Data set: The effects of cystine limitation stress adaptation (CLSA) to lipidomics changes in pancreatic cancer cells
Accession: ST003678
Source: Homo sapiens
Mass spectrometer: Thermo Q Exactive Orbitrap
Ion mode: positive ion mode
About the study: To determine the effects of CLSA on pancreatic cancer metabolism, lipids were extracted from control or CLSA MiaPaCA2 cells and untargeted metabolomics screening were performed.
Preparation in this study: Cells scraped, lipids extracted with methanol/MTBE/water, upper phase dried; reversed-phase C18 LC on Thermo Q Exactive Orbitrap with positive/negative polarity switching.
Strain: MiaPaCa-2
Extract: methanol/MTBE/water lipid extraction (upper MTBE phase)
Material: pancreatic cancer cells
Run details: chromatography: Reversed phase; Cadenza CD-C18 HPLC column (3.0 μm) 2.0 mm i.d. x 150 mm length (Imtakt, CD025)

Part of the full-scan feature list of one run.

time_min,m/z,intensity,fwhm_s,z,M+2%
1.87,339.1415,1.3e6,13,-,-
1.87,385.1835,1.2e6,13,-,-
1.92,166.0864,5.0e6,13,-,-
1.92,235.0981,4.9e6,10,-,-
1.92,298.0970,4.5e6,13,-,-
1.92,195.1229,3.2e6,22,-,-
1.92,416.2280,2.5e6,13,-,-
1.92,227.1755,2.4e6,10,-,-
1.92,287.2442,2.3e6,13,-,-
1.92,174.1491,2.3e6,13,-,-
1.92,276.1595,2.2e6,13,-,-
1.92,311.1467,2.1e6,16,-,-
1.92,180.1021,2.1e6,13,-,-
1.92,312.1385,2.1e6,13,-,-
1.92,158.1653,2.0e6,13,-,-
1.92,269.1364,2.0e6,13,-,-
1.92,202.1440,1.9e6,16,-,-
1.92,267.1205,1.7e6,16,-,-
1.92,151.0966,1.7e6,13,-,-
1.92,188.1646,1.6e6,16,-,-
1.92,323.1467,1.6e6,16,-,-
1.92,216.1232,1.5e6,13,-,-
1.92,272.1493,1.3e6,23,-,-
1.92,271.1154,1.3e6,13,-,-
1.92,302.1600,1.3e6,29,-,-
1.92,289.1633,1.3e6,13,-,-
1.92,245.1374,1.1e6,20,-,-
1.92,341.1572,1.1e6,13,-,-
1.92,321.2984,1.0e6,25,-,-
1.92,283.1165,9.6e5,20,-,-
1.92,257.1369,9.2e5,20,-,-
1.92,225.1104,9.2e5,23,-,-
1.92,460.2547,8.8e5,23,-,-
1.92,312.2533,8.4e5,16,-,-
1.92,169.1701,8.0e5,13,-,-
1.92,237.1103,7.6e5,16,-,-
1.92,187.0967,7.3e5,26,-,-
1.92,284.2222,6.2e5,35,-,-
1.98,251.1854,5.7e6,16,-,-
1.98,218.1389,5.1e6,13,-,-
